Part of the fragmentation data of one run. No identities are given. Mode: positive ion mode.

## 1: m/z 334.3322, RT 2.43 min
       mz  Height %
-------------------
  89.0615         4
 105.0713         6
 107.0768         7
 133.0679        20
 157.0968         2
 232.9793         7
 298.1987         5
 299.2574        11
 317.2599        11
 334.3329       100

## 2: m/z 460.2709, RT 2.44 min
       mz  Height %
-------------------
 119.0858        33
 135.0792        14
 281.1338         7
 400.1991         8
 415.2120        71
 425.3093         3
 460.2697       100

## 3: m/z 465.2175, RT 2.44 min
       mz  Height %
-------------------
 119.0852         8
 197.0788         7
 220.1230        41
 223.1444         9
 223.1558         6
 225.0638         8
 235.1484        89
 236.1216         5
 236.1533         8
 237.1647        21
 251.1446         6
 281.1170         9
 331.1460       100
 465.2163        33

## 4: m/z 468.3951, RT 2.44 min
       mz  Height %
-------------------
  89.0606         6
 133.0836         7
 195.1261        12
 273.2558         4
 283.1611         4
 283.1771        16
 303.2649         4
 391.3568         7
 397.3306         5
 397.3506        18
 405.3654        14
 415.3601        81
 433.3455        10
 433.3719       100
 451.3645        29
 468.3972        88

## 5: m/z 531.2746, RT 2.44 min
       mz  Height %
-------------------
  91.0553         2
 104.1061         3
 119.0855        56
 133.0640        10
 263.1276         7
 279.1244         3
 307.1205         6
 337.1136         3
 380.1963         3
 397.1999         9
 411.1865         6
 472.3062         8
 472.3251         2
 486.2336         4
 531.2745       100

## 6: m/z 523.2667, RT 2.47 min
       mz  Height %
-------------------
  59.0634        19
 104.1094         3
 184.0739        13
 185.0746         2
 195.0344         2
 220.1279         3
 235.1392         2
 235.1511         1
 237.1616         1
 237.1687         1
 251.1471         1
 273.2279         1
 327.2122         1
 331.1495         4
 403.2127        18
 421.2119         2
 445.4070         1
 463.2198         2
 463.2326         2
 469.4120         2
 481.2055         1
 487.4086         3
 505.3494         4
 505.4040         2
 505.4233         5
 505.4395         3
 506.3615         4
 523.2729       100

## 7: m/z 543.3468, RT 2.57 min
       mz  Height %
-------------------
 104.1066         7
 133.0841         2
 195.0416         1
 217.0119         1
 321.2355         1
 323.2229         1
 328.2147         2
 329.2027         2
 341.3061         3
 379.2605         2
 437.1874         2
 459.2076         2
 463.2284         1
 472.4258         2
 483.2047         1
 483.2642         2
 490.4454         4
 503.2502         3
 506.2862         2
 506.3589        10
 508.4290         1
 508.4503         1
 508.4650         1
 513.8094         5
 525.4617         2
 526.2856         1
 526.3567         3
 543.3470       100

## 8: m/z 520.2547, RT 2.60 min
       mz  Height %
-------------------
 147.0203         8
 321.0302        38
 377.0922       100
 433.1553        46
 447.1698         4
 503.2337        96
 520.2607        24

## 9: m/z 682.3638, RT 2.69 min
       mz  Height %
-------------------
 525.1777         2
 581.2417        13
 637.3042        24
 682.3633       100

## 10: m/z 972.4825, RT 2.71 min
       mz  Height %
-------------------
 581.2438        17
 637.3060       100
 638.3107         5
 654.3331        27
 972.4849        16

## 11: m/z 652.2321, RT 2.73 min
       mz  Height %
-------------------
 321.2036         4
 523.1521         4
 579.2277         4
 579.2542         5
 635.2903       100
 637.3043         6

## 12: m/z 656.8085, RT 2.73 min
       mz  Height %
-------------------
 526.1871         4
 527.1839        11
 581.2457         7
 582.2466        11
 583.2496        38
 637.3057        21
 639.3134       100
 640.3140        10
 656.8124         4

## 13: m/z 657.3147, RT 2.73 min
       mz  Height %
-------------------
 528.1901         5
 583.2499        12
 584.2517        30
 637.3066        10
 638.3120         8
 639.3137         6
 640.3159       100

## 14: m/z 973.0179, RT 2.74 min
       mz  Height %
-------------------
 581.2450        19
 582.2484         8
 637.3055       100
 638.3113        58
 654.3338        28
 655.3372        14

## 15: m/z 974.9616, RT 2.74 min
       mz  Height %
-------------------
 581.2432        20
 582.2437         6
 637.3044       100
 638.3114        26
 639.3179        16
 640.3149         9
 654.3337        15
 655.3321         4
 656.3370         4
 659.2894        69
 974.9611        47

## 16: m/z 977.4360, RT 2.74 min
       mz  Height %
-------------------
 638.3156         5
 639.3141         5
 659.2852       100
 660.2938        10
 977.4407        65

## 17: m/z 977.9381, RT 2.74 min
       mz  Height %
-------------------
 659.2898       100
 659.7955         5
 660.2902        30
 661.2881         4
 977.9414       100

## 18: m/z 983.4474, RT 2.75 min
       mz  Height %
-------------------
 581.2369        12
 581.2642         4
 582.2482         7
 637.3034       100
 638.3112        46
 654.3245        18
 654.3540         5
 655.3515         5
 675.2606        75
 676.2635        34
 983.4489        55

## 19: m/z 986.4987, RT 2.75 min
       mz  Height %
-------------------
 581.2432        14
 637.3080       100
 638.3063         4
 654.3286        16
 682.3658        86
 986.4935        27

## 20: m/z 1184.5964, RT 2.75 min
       mz  Height %
-------------------
 397.1994         5
 531.2748       100
 548.3002        11
 637.3049         9
1184.6016        37

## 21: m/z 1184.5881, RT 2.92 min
       mz  Height %
-------------------
 397.1995         9
 411.1844         4
 531.2761       100
 581.2349         5
 637.3033        54
 654.3186         6
 654.3410         7

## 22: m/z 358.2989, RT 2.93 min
       mz  Height %
-------------------
  87.0455        14
 212.2382         4
 228.0953         3
 256.9680         6
 298.2730        17
 341.0960        40
 358.2975       100

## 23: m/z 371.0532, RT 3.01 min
       mz  Height %
-------------------
  59.0652        30
 116.9670        63
 182.1275        12
 195.0357       100
 232.9842        20
 267.0022        15
 268.2744        15
 329.0146        56

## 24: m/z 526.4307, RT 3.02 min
       mz  Height %
-------------------
  89.0593        11
 133.0878        22
 184.0701        25
 185.0792         6
 195.1230         7
 327.2043        66
 472.4314        24
 508.3879         4
 509.1455        11
 509.3559        20
 526.4327       100

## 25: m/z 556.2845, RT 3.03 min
       mz  Height %
-------------------
 159.0806        17
 175.0162         5
 231.0789         5
 373.1003         5
 483.1945        11
 539.2565       100
 556.2786         8

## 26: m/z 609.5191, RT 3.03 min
       mz  Height %
-------------------
  59.0627        30
 116.9693        17
 177.1255         5
 195.0358        94
 279.2384         6
 280.2428         4
 433.3596        29
 489.2509         5
 556.4368         6
 556.4634         6
 574.4658        14
 592.4399         6
 592.4664        13
 607.5920         6
 609.5200       100

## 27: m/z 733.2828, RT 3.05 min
       mz  Height %
-------------------
 116.9635         5
 116.9720         7
 195.0337        63
 195.0441        13
 548.3416         4
 635.4435         7
 733.2819       100

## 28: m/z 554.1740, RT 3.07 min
       mz  Height %
-------------------
 207.0314        11
 223.0621        28
 266.9998        20
 281.0500        22
 297.0839         7
 355.0718        70
 371.1022       100
 419.1887         6
 420.1886        13
 519.1408         5
 537.1484         4
 537.4407         7
 554.1809        21

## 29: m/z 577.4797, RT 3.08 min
       mz  Height %
-------------------
 119.0859        21
 120.0893         8
 263.1273         6
 264.1320         4
 397.2007         5
 398.2047         8
 531.2771         7
 532.2773       100

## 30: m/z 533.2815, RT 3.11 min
       mz  Height %
-------------------
 118.0742         2
 119.0859        27
 120.0894        18
 121.0936         4
 133.0654         5
 134.0673         4
 135.0758         1
 146.1117         3
 236.1432         2
 263.1303         5
 264.1323         8
 278.1157         2
 307.1272         2
 308.1161         1
 309.1214         3
 399.2104        10
 413.1833         8
 498.3566         2
 515.4575         2
 533.2808       100

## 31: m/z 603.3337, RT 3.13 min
       mz  Height %
-------------------
  59.0629         4
 183.0420         2
 217.1045         1
 229.0042         2
 323.2751         5
 409.2996         1
 435.1706        16
 481.1958         1
 543.3693         3
 545.2739         3
 545.2994         1
 559.3000         2
 561.3980         4
 586.3256         1
 603.3306       100

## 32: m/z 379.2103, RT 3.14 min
       mz  Height %
-------------------
  76.0392         5
  81.0724         5
 149.0235        18
 165.1404         5
 214.9574        29
 215.1727        10
 251.2019        18
 308.2237         9
 326.2358        66
 362.2608       100
 379.2083        17

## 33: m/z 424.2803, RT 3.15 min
       mz  Height %
-------------------
  89.0580        15
  89.0653         7
 149.0222        24
 195.0376        41
 230.2391         4
 237.1437        35
 239.1479       100
 239.1706        12
 266.1541         4
 266.1656         9
 323.2303        10
 341.2398         5
 364.1920        35
 389.3463        16
 407.2805        21
 407.3295        16
 407.3419        32
 407.3602        16

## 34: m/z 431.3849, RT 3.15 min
       mz  Height %
-------------------
  69.0726         2
  81.0712         2
 116.9681         7
 135.1118         2
 151.1468         3
 159.1170         2
 163.1442         4
 163.1595         3
 173.1302         9
 175.1466         2
 191.1347         5
 193.1631         6
 195.0377        36
 209.1575         7
 211.1694        13
 226.1867        10
 228.1919        11
 228.2030         3
 237.0825        49
 244.1919        36
 244.2468         3
 312.3034         9
 413.2952         7
 414.3632         7
 431.3816       100

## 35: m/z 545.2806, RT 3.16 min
       mz  Height %
-------------------
 165.0319         7
 183.0406        15
 229.0025        38
 379.1015        13
 435.1696       100
 545.2803        26

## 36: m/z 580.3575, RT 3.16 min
       mz  Height %
-------------------
 116.9691        10
 195.0355       100
 545.4476         4
 562.4924         8
 563.4564         4

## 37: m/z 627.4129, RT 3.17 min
       mz  Height %
-------------------
 219.1744       100
 610.4006        11
 627.4132        50

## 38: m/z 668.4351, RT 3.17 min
       mz  Height %
-------------------
  59.0646        11
  59.0780         4
 244.1926         4
 474.2582        14
 651.3267        26
 651.3885        10
 668.4376       100

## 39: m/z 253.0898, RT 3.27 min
       mz  Height %
-------------------
  59.0627        49
 116.9683        66
 195.0367       100
 253.0877         9

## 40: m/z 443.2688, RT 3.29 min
       mz  Height %
-------------------
 309.2077        26
 323.2272       100
 327.2245         4
 341.2358        29
 383.2454        20
 401.2672         5
 443.2682        26

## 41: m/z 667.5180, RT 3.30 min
       mz  Height %
-------------------
 309.2114        19
 323.2265        58
 327.2239         6
 341.2341        13
 383.2494         4
 607.4951        47
 625.4962         4
 626.0972         4
 667.5172       100

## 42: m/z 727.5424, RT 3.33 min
       mz  Height %
-------------------
 309.2107        14
 323.2259        22
 327.2211         4
 341.2402         5
 383.2525        16
 443.2688        22
 607.4975        29
 667.5153       100
 727.5471         7

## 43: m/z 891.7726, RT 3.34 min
       mz  Height %
-------------------
 323.2263        59
 341.2383        29
 545.4002         5
 547.3564        14
 547.4097         6
 547.4471         9
 597.3842         6
 607.2313         5
 607.5000       100
 625.4788        14
 697.4861         7
 735.5251         7
 891.7816        26

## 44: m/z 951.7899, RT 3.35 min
       mz  Height %
-------------------
 323.2256         6
 341.2375         4
 607.4986        21
 667.5190       100
 891.7742        11
 951.7902        19

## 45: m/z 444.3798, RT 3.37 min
       mz  Height %
-------------------
  59.0627        68
 250.1804         4
 323.2273         6
 324.2276        18
 342.2395         5
 384.2468         5
 399.2546         4
 444.3799       100

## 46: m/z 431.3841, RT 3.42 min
       mz  Height %
-------------------
  59.0640         3
  81.0691         3
 116.9644        10
 161.0346         5
 163.1449         8
 173.1316         7
 195.0361        51
 226.1813         5
 228.1951        13
 237.0847        71
 244.1898        13
 244.2509         7
 311.2932         3
 431.3890       100

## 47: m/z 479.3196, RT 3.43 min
       mz  Height %
-------------------
  59.0614        12
 195.0360        16
 196.0385         2
 314.9807         1
 341.2405         4
 444.3539         2
 479.3149       100

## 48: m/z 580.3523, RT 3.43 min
       mz  Height %
-------------------
 113.1012         5
 116.9679        11
 195.0363       100
 298.3082         6
 451.3729         4
 520.2894         4
 524.3691        28
 563.3041         6
 580.3528        30

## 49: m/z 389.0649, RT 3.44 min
       mz  Height %
-------------------
 116.9687        30
 134.9788         4
 195.0357       100
 371.0557        22
 389.0687         8

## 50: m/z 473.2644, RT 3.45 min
       mz  Height %
-------------------
  59.0629        23
 116.9669         2
 195.0389         7
 237.0762         2
 279.0951         8
 473.2661       100

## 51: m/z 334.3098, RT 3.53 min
       mz  Height %
-------------------
  67.0515         6
  81.0722        24
  91.0511         5
  95.0873        24
 116.9722         6
 131.0824        12
 137.1317         9
 159.1171        11
 159.1263         7
 165.1317         7
 201.1626        11
 212.2009         6
 225.0557        28
 232.9798        35
 235.2001         4
 241.1735         8
 250.9953        13
 278.2433        18
 292.9884         5
 293.0035         8
 298.1992         9
 299.1895        18
 299.2652         9
 316.2156        39
 317.2809       100
 317.2931        23

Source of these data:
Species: Homo sapiens
Study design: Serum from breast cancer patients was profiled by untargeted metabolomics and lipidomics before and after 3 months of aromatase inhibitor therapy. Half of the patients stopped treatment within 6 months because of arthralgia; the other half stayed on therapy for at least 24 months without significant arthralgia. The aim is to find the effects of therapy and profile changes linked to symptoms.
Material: serum
Treatment: aromatase inhibitor therapy
Clinical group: stopped therapy within 6 months due to arthralgia
Method: positive mode
Time: 3 months
Data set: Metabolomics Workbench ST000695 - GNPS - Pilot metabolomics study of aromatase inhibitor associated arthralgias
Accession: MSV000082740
